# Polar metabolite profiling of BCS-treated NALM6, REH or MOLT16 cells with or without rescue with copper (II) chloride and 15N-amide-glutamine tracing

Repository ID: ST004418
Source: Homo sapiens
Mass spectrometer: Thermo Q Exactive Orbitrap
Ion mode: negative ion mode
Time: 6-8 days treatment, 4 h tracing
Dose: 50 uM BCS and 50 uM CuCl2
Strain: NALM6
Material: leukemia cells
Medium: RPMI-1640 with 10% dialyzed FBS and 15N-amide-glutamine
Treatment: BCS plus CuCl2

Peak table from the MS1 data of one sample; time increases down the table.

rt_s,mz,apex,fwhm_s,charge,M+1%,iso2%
418,135.032,1.7e6,21,-,-,-
418,217.021,1.3e6,9,-,-,-
418,101.025,7.8e5,27,-,-,-
418,75.009,6.2e5,35,-,-,-
418,187.023,4.5e5,6,-,-,-
418,163.026,3.7e5,6,-,-,-
418,115.078,3.4e5,6,-,-,-
418,115.005,2.7e5,13,-,-,-
418,156.014,2.7e5,6,-,-,-
418,130.016,2.5e5,6,-,-,-
418,192.024,2.4e5,6,-,-,-
418,174.014,2.4e5,6,-,-,-
418,152.037,2.1e5,6,-,-,-
418,83.014,2.0e5,6,-,-,-
418,295.886,2.0e5,10,-,-,-
418,129.032,1.9e5,16,-,-,-
418,101.061,1.7e5,6,-,-,-
420,122.026,3.1e5,6,-,-,-
420,129.057,1.9e5,6,-,-,-
421,726.994,8.9e5,6,1,44,-
421,177.042,8.1e5,49,-,-,-
421,127.005,3.6e5,6,-,-,-
421,273.006,2.7e5,7,-,-,-
422,395.956,7.1e5,7,-,-,-
422,556.024,3.7e5,7,-,-,-
422,384.975,2.1e5,6,-,-,-
422,554.009,1.8e5,9,-,-,-
422,246.019,1.8e5,6,-,-,-
422,460.900,1.8e5,11,-,-,-
423,257.971,4.0e5,3,-,-,-
423,230.982,2.7e5,4,-,-,-
423,258.000,1.8e5,3,-,-,-
424,151.982,3.1e6,6,-,-,-
424,372.958,3.0e6,3,-,-,-
424,245.972,3.0e6,6,-,-,-
424,228.979,2.9e6,4,-,-,-
424,168.985,2.7e6,6,-,-,-
424,303.975,2.7e6,3,-,-,-
424,98.743,2.7e6,6,-,-,-
424,410.960,2.6e6,3,-,-,-
424,390.037,2.4e6,3,-,-,-
424,363.038,2.4e6,4,-,-,-
424,322.981,2.4e6,4,-,-,-
424,394.759,2.4e6,6,-,-,-
424,345.001,2.3e6,6,-,-,-
424,244.008,2.0e6,3,-,-,-
424,292.965,1.9e6,6,-,-,-
424,178.993,1.7e6,6,-,-,-
424,199.984,1.6e6,10,-,-,-
424,398.957,1.6e6,3,1,20,-
424,303.020,1.6e6,6,-,-,-
424,243.991,1.4e6,3,-,-,-
424,193.009,1.3e6,6,-,-,-
424,213.983,1.1e6,6,-,-,-
424,233.982,1.1e6,4,-,-,-
424,126.988,1.0e6,6,-,-,-
424,134.038,9.8e5,6,-,-,-
424,408.047,9.7e5,7,-,-,-
424,230.996,8.7e5,7,-,-,-
424,379.008,8.6e5,4,-,-,-
424,320.007,8.4e5,3,-,-,-
424,321.001,8.4e5,3,-,-,-
424,141.021,8.3e5,6,-,-,-
424,343.968,8.1e5,4,-,-,-
424,335.044,8.0e5,3,-,-,-
424,120.058,7.6e5,6,-,-,-
424,310.978,7.6e5,6,-,-,-
424,147.069,7.6e5,4,-,-,-
424,244.974,7.5e5,3,-,-,-
424,121.054,7.5e5,4,-,-,-
424,154.982,7.2e5,4,-,-,-
424,594.979,7.2e5,3,-,-,-
424,108.005,7.0e5,6,-,-,-
424,390.050,7.0e5,4,-,-,-
424,198.016,6.9e5,10,-,-,-
424,365.974,6.8e5,4,-,-,-
424,136.053,6.6e5,4,-,-,-
424,118.043,6.4e5,4,-,-,-
424,291.974,6.3e5,4,-,-,-
424,408.060,6.0e5,4,-,-,-
424,144.058,5.6e5,4,-,-,-
424,362.042,5.5e5,4,-,-,-
424,135.058,5.3e5,4,-,-,-
424,87.883,5.2e5,4,-,-,-
424,226.019,5.1e5,4,-,-,-
424,183.014,4.9e5,6,-,-,-
424,776.959,4.9e5,4,-,-,-
424,189.993,4.9e5,4,-,-,-
424,185.988,4.6e5,6,-,-,-
424,165.021,4.6e5,4,-,-,-
424,379.979,4.3e5,3,-,-,-
424,165.998,4.3e5,9,-,-,-
424,288.034,4.2e5,4,-,-,-
424,166.016,4.2e5,13,-,-,-
424,422.998,4.1e5,4,-,-,-
424,199.023,4.0e5,4,-,-,-
424,94.996,4.0e5,4,-,-,-
424,834.902,3.8e5,4,-,-,-
424,163.064,3.8e5,4,-,-,-
424,137.037,3.7e5,27,-,-,-
424,557.021,3.7e5,4,-,-,-
424,175.011,3.6e5,4,-,-,-
424,123.988,3.5e5,6,-,-,-
424,199.992,3.5e5,6,-,-,-
424,378.970,3.2e5,3,-,-,-
424,162.069,3.0e5,4,-,-,-
424,150.069,2.7e5,4,-,-,-
424,161.037,2.6e5,9,-,-,-
424,366.971,2.6e5,4,-,-,-
424,135.022,2.6e5,6,-,-,-
424,166.056,2.6e5,7,-,-,-
424,593.981,2.5e5,4,-,-,-
425,245.016,1.9e6,3,-,-,-
425,382.966,1.8e6,3,1,12,6
425,555.021,1.7e6,7,-,-,-
425,537.011,1.2e6,6,1,26,-
425,246.024,8.4e5,3,1,13,-
425,553.005,6.9e5,6,-,-,-
425,316.040,5.2e5,7,1,22,-
425,458.904,4.2e5,8,-,-,-
425,337.042,3.6e5,10,1,16,-
426,349.015,2.8e5,10,-,-,-
426,608.975,1.7e5,3,-,-,-
427,99.009,1.8e6,7,-,-,-
427,272.003,1.3e6,6,-,-,-
427,254.016,3.4e5,3,-,-,-
427,226.998,1.8e5,9,-,-,-
429,177.042,9.2e5,22,-,-,-
429,355.053,7.5e5,7,1,14,-
430,109.042,1.3e6,6,-,-,-
430,122.087,8.3e5,13,-,-,-
430,116.073,7.9e5,13,-,-,-
430,83.025,7.4e5,24,-,-,-
430,121.031,7.2e5,28,-,-,-
430,106.042,6.8e5,4,-,-,-
430,178.993,6.0e5,6,-,-,-
430,201.027,4.5e5,13,-,-,-
430,82.041,4.1e5,6,-,-,-
430,115.042,3.3e5,24,-,-,-
430,137.106,1.9e5,9,-,-,-
431,261.981,2.8e6,4,-,-,-
431,124.000,2.8e6,6,-,-,-
431,233.982,2.8e6,4,-,-,-
431,205.987,2.7e6,6,-,-,-
431,200.019,2.5e6,6,-,-,-
431,140.983,2.2e6,4,-,-,-
431,242.982,2.0e6,6,-,-,-
431,154.964,1.9e6,6,-,-,-
431,227.006,1.9e6,6,-,-,-
431,132.058,1.8e6,6,-,-,-
431,379.007,1.6e6,6,-,-,-
431,416.948,1.5e6,4,-,-,-
431,98.743,1.5e6,6,-,-,-
431,151.982,1.4e6,6,-,-,-
431,120.058,1.4e6,6,-,-,-
431,168.985,1.4e6,6,-,-,-
431,75.009,1.4e6,9,-,-,-
431,171.069,1.3e6,6,-,-,-
431,422.997,1.3e6,6,-,-,-
431,391.033,1.1e6,3,-,-,-
431,130.043,1.1e6,6,-,-,-
431,148.053,1.1e6,6,-,-,-
431,228.979,1.0e6,6,-,-,-
431,230.982,9.8e5,6,-,-,-
431,244.974,9.6e5,6,-,-,-
431,121.054,9.6e5,4,-,-,-
431,193.009,9.5e5,6,-,-,-
431,398.957,9.0e5,3,-,-,-
431,148.995,8.7e5,6,-,-,-
431,135.058,7.6e5,6,-,-,-
431,159.069,7.4e5,6,-,-,-
431,131.038,7.2e5,6,-,-,-
431,226.019,6.9e5,4,-,-,-
431,134.038,6.1e5,6,-,-,-
431,147.069,6.0e5,4,-,-,-
431,185.970,6.0e5,6,-,-,-
431,150.069,5.5e5,6,-,-,-
431,136.053,5.3e5,4,-,-,-
431,154.986,5.0e5,6,-,-,-
431,118.043,4.5e5,6,-,-,-
431,182.996,4.5e5,6,-,-,-
431,226.010,4.4e5,6,-,-,-
431,242.177,4.4e5,6,-,-,-
431,283.264,4.3e5,6,-,-,-
431,139.025,4.2e5,6,-,-,-
431,124.053,3.8e5,6,-,-,-
431,119.036,3.4e5,6,-,-,-
431,121.042,3.1e5,6,-,-,-
431,133.042,2.9e5,6,-,-,-
431,183.989,2.7e5,6,-,-,-
434,365.036,1.1e6,4,-,-,-
434,254.016,5.3e5,4,-,-,-
436,128.037,3.1e6,15,1,6,-
436,89.025,2.9e6,6,-,-,-
436,233.031,2.0e6,6,-,-,-
436,163.026,2.0e6,7,-,-,-
436,111.010,1.9e6,24,-,-,-
436,99.009,1.9e6,6,-,-,-
436,87.009,1.2e6,6,-,-,-
436,88.988,1.1e6,13,-,-,-
